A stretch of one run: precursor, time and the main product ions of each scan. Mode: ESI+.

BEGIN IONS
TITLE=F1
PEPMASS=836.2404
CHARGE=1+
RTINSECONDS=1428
281.1772 4
283.0726 4
355.0880 8
356.1171 13
357.1043 17
358.1047 9
359.1384 7
431.1978 3
652.7368 4
653.7711 3
748.7100 4
776.0784 9
776.6972 100
777.7462 58
END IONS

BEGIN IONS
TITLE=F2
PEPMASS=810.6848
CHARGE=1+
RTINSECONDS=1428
120.9664 13
146.9823 100
164.0089 22
184.0741 39
207.9995 16
262.2539 20
605.5640 23
626.5886 29
627.5229 16
627.6055 61
647.6013 18
669.5814 17
750.5859 13
751.5770 65
END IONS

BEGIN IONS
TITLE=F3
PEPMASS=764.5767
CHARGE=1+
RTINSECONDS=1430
102.1281 54
146.9824 100
184.0740 64
185.0785 11
186.0793 7
221.2735 6
279.2729 12
587.9253 8
611.4259 8
631.4310 6
640.6077 34
644.3677 6
746.5486 23
764.5708 53
END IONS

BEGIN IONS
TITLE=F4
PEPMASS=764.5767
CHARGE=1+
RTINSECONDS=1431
184.0367 12
579.5836 7
617.6365 36
618.6841 32
623.5803 23
639.6124 64
640.5912 100
643.7414 10
644.5867 12
665.6241 5
666.7330 10
721.3958 5
745.5869 24
746.5937 31
END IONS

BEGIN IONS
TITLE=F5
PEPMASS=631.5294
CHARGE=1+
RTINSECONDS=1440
262.2842 4
263.3125 3
264.2469 5
305.1684 3
325.2624 3
339.2059 3
347.2560 7
349.1541 4
361.2331 11
363.3393 3
377.2331 3
612.5560 15
613.5865 12
631.5345 100
END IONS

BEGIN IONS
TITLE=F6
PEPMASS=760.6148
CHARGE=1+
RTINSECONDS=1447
184.0294 40
364.2502 33
365.2360 40
366.2494 20
367.3262 17
368.3178 34
369.3388 20
392.2920 69
393.2850 100
394.2831 56
396.3333 21
421.3336 22
619.6026 29
742.6389 56
END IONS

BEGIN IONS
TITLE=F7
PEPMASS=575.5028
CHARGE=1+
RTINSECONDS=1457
135.1087 28
237.2002 93
247.2891 40
264.3105 21
265.2733 100
319.3185 19
323.1267 20
335.2757 14
339.3403 15
493.2758 17
501.4669 40
556.5149 31
557.5258 92
558.5275 14
END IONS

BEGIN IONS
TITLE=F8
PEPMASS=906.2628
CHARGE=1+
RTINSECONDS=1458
149.0456 43
167.0555 30
221.0854 29
225.0439 60
239.0958 53
281.0505 27
285.0097 26
299.0631 63
341.0173 25
344.9762 13
355.0715 100
359.0292 98
415.0379 21
429.0923 35
END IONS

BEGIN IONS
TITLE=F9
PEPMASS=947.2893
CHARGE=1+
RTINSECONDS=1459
552.2628 43
580.3261 50
618.3539 49
640.0888 38
725.6474 37
803.5534 76
859.9067 83
868.1403 54
881.6486 52
886.7291 100
887.9016 76
900.7122 44
928.5670 58
939.5211 47
END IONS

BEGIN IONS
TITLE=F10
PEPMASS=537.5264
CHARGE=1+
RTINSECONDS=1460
99.1085 21
123.1160 12
127.1360 21
141.1053 23
155.1953 26
165.1651 6
169.1847 21
224.2349 5
225.2740 39
239.2859 18
257.2168 11
263.2817 46
281.2970 100
297.2783 53
END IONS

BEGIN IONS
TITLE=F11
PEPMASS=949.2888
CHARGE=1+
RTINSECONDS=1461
530.5750 45
597.5497 57
624.7917 28
701.4402 41
838.6664 8
839.8216 18
864.1955 9
866.8202 64
867.8594 100
889.7001 42
890.8266 59
920.8489 29
930.7383 27
END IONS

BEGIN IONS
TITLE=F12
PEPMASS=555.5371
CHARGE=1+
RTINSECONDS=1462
268.3169 54
270.2607 3
288.3091 34
313.3097 31
342.3448 3
387.4277 6
390.1889 8
455.6924 4
473.4429 4
507.3812 8
537.6802 100
539.2580 4
541.3366 4
547.3471 5
END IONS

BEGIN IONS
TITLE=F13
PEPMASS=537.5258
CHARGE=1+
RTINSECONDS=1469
99.0276 17
113.1555 16
123.0533 10
127.0980 22
137.0585 10
141.0654 31
155.1162 36
169.1430 21
183.1182 13
225.2144 61
239.1750 24
263.2545 43
281.2494 100
297.3293 55
END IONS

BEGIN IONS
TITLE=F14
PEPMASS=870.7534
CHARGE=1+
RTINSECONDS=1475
184.0757 14
632.5963 18
650.6064 8
794.0753 12
794.7971 100
811.5563 4
812.6512 40
870.7597 5
END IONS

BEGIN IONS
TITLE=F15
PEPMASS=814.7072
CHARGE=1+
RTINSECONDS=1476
158.9272 4
184.0740 100
185.0787 4
200.8938 3
264.2694 35
265.2737 30
266.2774 10
397.9319 3
481.0833 3
570.9841 4
626.6761 4
634.0869 6
643.3497 3
782.9250 4
END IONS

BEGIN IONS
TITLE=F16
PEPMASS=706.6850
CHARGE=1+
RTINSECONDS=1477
184.0807 68
356.3688 13
451.3254 12
453.2650 13
565.5478 22
579.3845 22
580.5323 100
624.7549 19
630.6527 100
631.5795 11
634.7329 11
648.6706 41
675.7418 35
688.5763 25
END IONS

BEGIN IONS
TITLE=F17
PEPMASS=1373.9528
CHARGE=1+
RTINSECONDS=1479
573.6036 17
578.5663 20
770.3487 13
796.6921 13
797.4756 16
823.7655 29
824.6289 38
852.5221 26
877.6605 21
1081.1215 19
1147.6688 13
1356.0908 16
1357.0452 23
1373.9622 100
END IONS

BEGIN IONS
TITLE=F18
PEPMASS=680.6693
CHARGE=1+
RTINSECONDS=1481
330.4111 28
396.3895 16
414.3926 12
531.0836 15
544.5175 12
575.5463 13
604.6364 42
620.7444 25
622.5588 100
623.6187 12
638.8884 12
662.0338 14
662.6927 97
663.5797 78
END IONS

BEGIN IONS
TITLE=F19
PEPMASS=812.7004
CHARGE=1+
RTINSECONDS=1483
120.9666 22
146.9823 9
164.0086 14
184.0740 38
207.9989 100
264.2693 19
431.7408 3
516.7440 3
605.5524 27
627.5410 10
646.3636 3
649.6208 13
671.6032 10
753.5750 9
END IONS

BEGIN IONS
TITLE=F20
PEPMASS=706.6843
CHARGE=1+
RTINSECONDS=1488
184.0740 100
204.1280 5
459.3990 5
491.1804 5
560.8532 4
619.3685 5
693.5714 5
END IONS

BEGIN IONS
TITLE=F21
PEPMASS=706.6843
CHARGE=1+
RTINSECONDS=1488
184.0797 100
356.3492 19
562.6757 13
565.8167 26
579.4771 23
580.5018 74
624.6724 9
630.8475 10
644.6896 12
648.5977 20
675.7552 25
687.9345 10
688.8303 49
689.7107 18
END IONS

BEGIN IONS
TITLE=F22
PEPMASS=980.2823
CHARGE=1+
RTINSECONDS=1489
149.0453 62
167.0556 31
221.0851 44
225.0437 61
239.0957 62
281.0522 30
285.0103 25
299.0624 100
341.0195 24
344.9771 23
355.0707 83
359.0295 96
415.0382 42
429.0931 18
END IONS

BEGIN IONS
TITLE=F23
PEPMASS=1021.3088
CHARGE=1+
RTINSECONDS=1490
412.5030 83
709.6493 55
721.7341 58
728.6962 46
732.5173 45
738.5657 42
766.1060 100
833.8156 49
919.8355 74
938.4688 65
961.0356 99
961.9647 78
990.0629 41
1002.9215 76
END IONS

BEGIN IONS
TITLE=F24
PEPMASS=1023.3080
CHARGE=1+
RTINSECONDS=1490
339.3796 8
597.6422 7
719.5010 6
728.7709 19
793.8397 14
839.8815 8
841.0883 7
881.9106 6
899.1218 16
903.8620 12
947.1411 13
963.8210 100
965.3552 28
992.8983 10
END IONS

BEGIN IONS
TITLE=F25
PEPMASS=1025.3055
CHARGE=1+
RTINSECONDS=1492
475.1177 11
729.6758 13
774.5986 9
839.6857 15
840.5558 13
841.8292 48
849.1276 21
880.0010 13
953.2608 11
965.0405 13
965.8411 100
966.6732 10
996.7947 13
1006.8048 19
END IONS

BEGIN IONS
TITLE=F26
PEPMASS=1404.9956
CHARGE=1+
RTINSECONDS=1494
522.4319 100
726.3770 40
756.4645 94
801.4708 73
826.4314 42
843.5846 49
853.4581 51
858.5439 48
879.2339 42
1124.9755 41
1153.1298 40
1250.7621 44
1256.9431 42
1387.0123 96
END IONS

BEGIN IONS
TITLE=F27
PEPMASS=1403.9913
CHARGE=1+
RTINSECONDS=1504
575.4822 76
811.3810 39
816.6472 49
823.4878 46
827.4395 68
829.3801 75
831.6226 47
838.7653 63
839.6372 60
853.3962 82
1118.7223 45
1119.7773 80
1373.0790 40
1386.2128 100
END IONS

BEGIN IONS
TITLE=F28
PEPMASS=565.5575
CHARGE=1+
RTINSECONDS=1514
123.0719 10
127.0437 38
141.0705 30
151.1938 10
155.1351 35
169.1290 35
183.2124 41
211.1898 14
239.2479 33
253.2231 48
257.3104 14
263.2972 7
291.3386 75
309.3110 100
END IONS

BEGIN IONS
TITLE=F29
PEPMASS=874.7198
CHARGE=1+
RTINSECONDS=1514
184.0742 100
185.0778 19
186.0785 5
END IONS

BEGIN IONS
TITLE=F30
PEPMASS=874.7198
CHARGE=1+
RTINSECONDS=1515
184.0638 100
185.0440 19
441.2449 7
506.2914 16
592.6374 6
831.7220 5
END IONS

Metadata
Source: Homo sapiens
Acquired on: LTQ Orbitrap Velos
Study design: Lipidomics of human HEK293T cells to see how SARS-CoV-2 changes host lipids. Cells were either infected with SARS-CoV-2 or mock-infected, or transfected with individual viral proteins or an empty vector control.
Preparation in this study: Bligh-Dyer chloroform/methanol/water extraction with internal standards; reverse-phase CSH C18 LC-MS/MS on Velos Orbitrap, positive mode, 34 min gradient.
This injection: treatment: viral protein NSP5 C145A mutant plasmid; time: 48 h; material: cells; strain: HEK293T
Study: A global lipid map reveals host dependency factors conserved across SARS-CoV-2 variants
